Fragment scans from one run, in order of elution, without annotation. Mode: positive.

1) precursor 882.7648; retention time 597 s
x = [865.6985, 847.6875, 783.6136, 561.4852, 237.1115, 199.0851, 198.0828, 197.0802, 149.1314]
y = [100, 10, 5, 8, 5, 7, 29, 68, 4]

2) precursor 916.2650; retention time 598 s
x = [916.2643, 901.7112, 881.5475, 863.6160, 853.7376, 821.4876, 821.4370, 773.6495, 604.5521, 599.5031, 519.1404, 503.0972, 446.1259, 445.1255, 431.0928, 429.0854, 372.1040, 371.1029, 357.0637, 356.0663, 355.0750, 340.9433, 297.0791, 281.0501, 266.9934, 223.0656, 207.0279, 184.0748, 89.1182, 88.1132]
y = [100, 9, 5, 5, 8, 5, 8, 18, 6, 6, 5, 3, 12, 15, 2, 11, 6, 20, 3, 5, 32, 2, 8, 6, 5, 3, 3, 2, 2, 22]

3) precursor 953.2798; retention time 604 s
x = [953.2750, 925.7488, 925.7170, 925.6848, 868.6978, 846.5356, 577.1116, 447.1091, 446.1129, 446.0905, 445.1185, 431.0953, 429.0892, 429.0757, 415.0530, 373.1061, 373.0901, 372.1013, 371.0997, 357.0815, 356.0779, 356.0562, 355.0678, 341.0186, 297.0850, 283.0433, 281.0468, 266.9943, 223.0611, 88.1150, 74.1014]
y = [100, 18, 9, 3, 12, 20, 9, 8, 15, 6, 32, 6, 7, 6, 4, 9, 6, 22, 54, 9, 28, 4, 51, 9, 13, 3, 31, 18, 3, 5, 3]

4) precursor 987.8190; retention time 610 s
x = [987.8116, 970.8524, 970.7893, 952.8700, 943.7383, 943.6951, 929.7517, 929.7231, 928.7346, 927.7079, 905.7742, 905.7418, 902.7211, 880.7192, 851.7183, 700.5296, 652.5519, 651.5387, 641.5080, 640.5345, 184.0715, 132.1415, 59.0633]
y = [100, 1, 1, 1, 1, 1, 3, 2, 4, 18, 1, 3, 14, 1, 2, 1, 1, 1, 1, 1, 1, 1, 2]

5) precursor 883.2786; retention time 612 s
x = [883.2761, 825.6848, 801.7012, 613.8752, 612.9017, 612.8682, 611.8823, 611.8452, 610.8918, 610.8627, 581.8433, 581.8228, 580.8279, 579.8231, 578.8129, 577.8283]
y = [100, 2, 11, 4, 4, 3, 8, 1, 1, 4, 4, 2, 10, 17, 16, 2]

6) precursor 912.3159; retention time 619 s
x = [912.3142, 613.8855, 612.8884, 611.8764, 610.8726, 609.8652, 608.8619, 607.8530]
y = [100, 2, 7, 11, 12, 19, 22, 20]

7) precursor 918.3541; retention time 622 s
x = [918.3490, 915.4095, 615.8939, 615.5231, 614.8978, 613.8900, 612.8840, 611.9005]
y = [92, 4, 26, 5, 35, 100, 34, 6]

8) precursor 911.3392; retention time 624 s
x = [613.8913, 612.8839, 611.8801, 610.8735, 609.8662, 608.8598, 607.8537, 606.8481, 605.8422]
y = [9, 25, 41, 57, 74, 95, 100, 87, 7]

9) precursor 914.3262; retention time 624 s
x = [914.3246, 613.8913, 612.8845, 611.8784, 610.8723, 609.8656, 608.8603]
y = [100, 12, 28, 44, 53, 49, 6]

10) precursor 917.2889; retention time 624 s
x = [614.8962, 613.8898, 612.8834, 611.8791]
y = [19, 78, 100, 27]

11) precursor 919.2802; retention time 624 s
x = [615.9005, 614.8937, 613.8903, 612.8862]
y = [19, 100, 77, 11]

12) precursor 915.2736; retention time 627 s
x = [613.8922, 612.8868, 611.8807, 610.8730, 609.8682]
y = [24, 62, 100, 94, 8]

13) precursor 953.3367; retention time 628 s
x = [953.3317, 936.8023, 935.8047, 918.7959, 917.7933, 846.5743, 846.5349, 682.5754, 681.5824, 680.5640, 679.5693, 656.5630, 655.5585, 654.5569, 653.5533, 651.5422, 650.5222, 630.5562, 629.5508, 628.5378, 627.5356, 625.5221, 607.5577, 606.5653, 606.5417, 605.5464, 604.5428, 603.5372, 601.5203, 577.5143, 575.5005, 563.5390, 339.2952, 315.2752, 289.2485, 265.2513]
y = [100, 31, 56, 8, 6, 4, 4, 3, 6, 5, 14, 3, 14, 22, 73, 4, 6, 11, 35, 8, 39, 7, 15, 8, 4, 6, 6, 24, 17, 5, 5, 4, 4, 7, 5, 3]

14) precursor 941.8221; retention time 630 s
x = [941.8260, 924.8055, 897.7377, 881.7560, 856.7368, 618.5503, 59.0628]
y = [100, 2, 1, 2, 27, 1, 4]

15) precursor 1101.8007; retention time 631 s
x = [1101.8143, 1041.7970, 1041.7498, 958.7722, 931.7507, 913.7009, 882.7690, 881.7744, 856.7350, 855.7326, 520.1380, 446.1193, 445.1129, 430.0958, 430.0797, 429.0851, 372.1017, 371.0980, 356.0723, 355.0670, 342.0142, 295.0929, 281.0512, 269.0916, 268.9956, 223.0540, 219.1690]
y = [100, 3, 9, 6, 11, 3, 7, 5, 8, 65, 3, 5, 6, 6, 4, 6, 6, 24, 4, 7, 4, 4, 3, 4, 6, 4, 4]

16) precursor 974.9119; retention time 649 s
x = [974.9032, 889.7523, 873.7780, 872.7742, 580.5312, 88.1125]
y = [100, 2, 38, 9, 2, 9]

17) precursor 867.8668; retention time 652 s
x = [580.5372, 579.5337]
y = [100, 74]

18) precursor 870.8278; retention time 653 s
x = [870.8225, 583.5475, 582.5440, 581.5403, 580.5389, 579.5323]
y = [100, 17, 26, 19, 9, 2]

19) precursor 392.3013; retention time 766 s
x = [280.1611, 279.1584, 168.0368, 167.0334, 150.0261, 149.0229]
y = [9, 4, 7, 14, 51, 100]

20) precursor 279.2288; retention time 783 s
x = [279.2288, 219.0903, 219.0545, 219.0177, 205.0854, 201.0461, 173.0518, 159.0327, 158.9966, 158.0119, 149.0233, 121.0288, 98.9762, 88.1132]
y = [11, 10, 26, 4, 11, 51, 5, 41, 56, 4, 100, 4, 74, 44]

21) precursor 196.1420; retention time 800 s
x = [196.1440, 179.0924, 154.9769, 154.0970, 137.1077, 131.9617, 113.9513, 112.0512, 71.9411, 69.9631]
y = [68, 10, 100, 22, 9, 5, 92, 17, 8, 13]

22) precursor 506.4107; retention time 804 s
x = [116.1436, 88.1135]
y = [100, 17]

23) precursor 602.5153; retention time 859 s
x = [602.5176, 585.4572, 567.4946, 542.8431, 88.1135]
y = [100, 2, 3, 2, 45]

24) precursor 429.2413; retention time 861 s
x = [429.2400, 412.3608, 412.2662, 412.2335, 411.2552, 383.3308, 371.1598, 369.2024, 368.9839, 341.0194, 309.1715, 309.0263, 295.1932, 280.9557, 165.0893, 132.1356, 128.9528, 116.1465, 103.1304, 102.1283, 89.1165, 88.1134, 59.0637]
y = [100, 1, 1, 2, 1, 18, 3, 2, 1, 1, 2, 1, 2, 1, 6, 1, 1, 1, 1, 4, 2, 8, 2]

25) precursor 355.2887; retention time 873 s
x = [338.3412, 321.3150, 303.3039, 88.1130]
y = [100, 10, 6, 4]

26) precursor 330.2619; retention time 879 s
x = [330.2581, 313.2377, 313.1436, 295.2273, 277.2152, 253.2149, 239.0687, 205.0858, 149.0232, 102.1289, 91.0553, 88.1135]
y = [30, 15, 99, 25, 11, 5, 6, 43, 100, 5, 65, 12]

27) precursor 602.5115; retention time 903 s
x = [602.5168, 88.1134]
y = [100, 40]

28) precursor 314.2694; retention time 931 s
x = [314.2721, 297.2424, 297.2050, 297.1624, 281.0506, 279.2317, 279.1960, 279.1581, 261.2215, 243.2103, 233.2251, 219.2086, 206.0892, 153.0900, 150.0270, 149.0955, 149.0231, 135.1173, 135.0804, 121.1015, 107.0870, 102.1289, 95.0864, 93.0704, 92.0591, 91.0553, 88.1132, 81.0716]
y = [63, 77, 9, 9, 5, 100, 5, 4, 23, 15, 7, 6, 5, 5, 9, 4, 13, 5, 6, 8, 4, 5, 6, 5, 6, 13, 19, 5]

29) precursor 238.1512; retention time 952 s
x = [238.1536, 221.1524, 221.1003, 203.1214, 203.0901, 196.1440, 196.1092, 193.1611, 179.0791, 165.0898, 160.0372, 159.9995, 154.0969, 137.0338, 112.0508, 98.9762, 88.1133, 84.0823]
y = [100, 31, 4, 4, 13, 21, 13, 5, 6, 4, 6, 7, 11, 4, 7, 9, 95, 14]

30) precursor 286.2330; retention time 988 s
x = [269.2479, 269.2105, 269.1735, 268.9968, 251.9702, 251.2001, 233.1891, 223.2058, 215.1787, 205.1943, 155.1416, 141.1266, 121.1009, 95.0866, 88.1132, 81.0722]
y = [11, 100, 5, 5, 17, 67, 12, 7, 8, 4, 7, 7, 5, 5, 15, 5]

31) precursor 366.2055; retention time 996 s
x = [279.0930, 201.0455, 88.1133]
y = [100, 10, 58]

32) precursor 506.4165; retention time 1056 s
x = [506.4206, 116.1435, 88.1134]
y = [59, 100, 28]

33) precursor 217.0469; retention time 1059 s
x = [217.0490, 200.1298, 200.0947, 182.0833, 175.9838, 173.0826, 158.0123, 157.0177, 155.0692, 116.1438, 115.9629, 98.9762, 97.9919, 59.0637]
y = [28, 7, 9, 4, 14, 6, 100, 15, 5, 22, 5, 86, 5, 10]

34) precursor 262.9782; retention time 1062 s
x = [262.9814, 203.1122, 143.0554, 132.1385, 104.9928, 86.0978]
y = [17, 5, 6, 100, 6, 14]

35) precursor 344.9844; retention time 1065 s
x = [344.9838, 328.2054, 328.0797, 328.0103, 285.0632, 263.0155, 262.9810, 241.0716, 240.9685, 225.0071, 199.0249, 181.0141, 180.9780, 104.9926]
y = [100, 9, 49, 6, 5, 4, 85, 8, 4, 7, 5, 33, 6, 19]

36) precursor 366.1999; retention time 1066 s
x = [366.1981, 279.0927, 201.0437, 88.1131]
y = [38, 100, 10, 37]

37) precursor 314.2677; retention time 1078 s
x = [314.2719, 297.2805, 297.2422, 297.2118, 297.0772, 281.0570, 279.2332, 279.2024, 279.1615, 261.2221, 255.1445, 243.2109, 219.2101, 173.1339, 163.1091, 155.1067, 150.0264, 149.0244, 135.1191, 135.0781, 131.0837, 123.1196, 121.1023, 107.0853, 95.0871, 93.0716, 92.0593, 91.0548, 88.1128, 81.0712, 59.0625]
y = [68, 6, 67, 6, 5, 5, 100, 5, 4, 29, 5, 20, 8, 6, 4, 4, 11, 12, 4, 7, 6, 5, 8, 6, 7, 7, 14, 16, 6, 6, 7]

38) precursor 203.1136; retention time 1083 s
x = [203.1127, 188.1313, 187.1229, 186.1127, 186.0723, 185.1336, 185.0811, 173.1084, 168.1030, 161.9674, 161.0950, 161.0674, 159.0751, 151.0755, 144.0580, 144.0240, 143.0553, 143.0182, 125.0682, 125.0261, 123.0795, 119.0184, 111.0045, 102.9687, 102.0894, 101.0089, 84.0017, 82.9985, 59.0639]
y = [45, 7, 4, 21, 5, 5, 10, 17, 10, 7, 6, 10, 4, 14, 8, 9, 100, 28, 5, 10, 11, 5, 5, 4, 7, 85, 7, 87, 4]

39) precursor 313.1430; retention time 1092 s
x = [313.1428, 296.2272, 296.1901, 296.1531, 295.2233, 271.1646, 239.0719, 205.0840, 149.0231, 91.0557, 59.0626]
y = [62, 14, 5, 4, 4, 4, 7, 40, 100, 84, 8]

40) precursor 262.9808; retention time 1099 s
x = [262.9819, 246.1379, 246.1042, 244.9763, 222.0619, 221.1109, 203.1131, 203.0752, 203.0402, 184.9896, 180.9776, 162.0057, 161.0662, 161.0308, 160.9929, 143.0546, 143.0188, 132.1379, 119.0191, 104.9927, 102.9690, 101.9717, 101.0093, 98.9786, 86.1003, 83.0000]
y = [83, 7, 5, 5, 4, 11, 60, 68, 17, 5, 7, 16, 11, 10, 6, 100, 70, 47, 6, 32, 5, 4, 73, 9, 11, 45]

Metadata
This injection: run type: pooled QC
Data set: Metabolomics Workbench ST000819 - GNPS - Looking for changes in lipid levels with knock out of ACADM (shACADM) (part II)
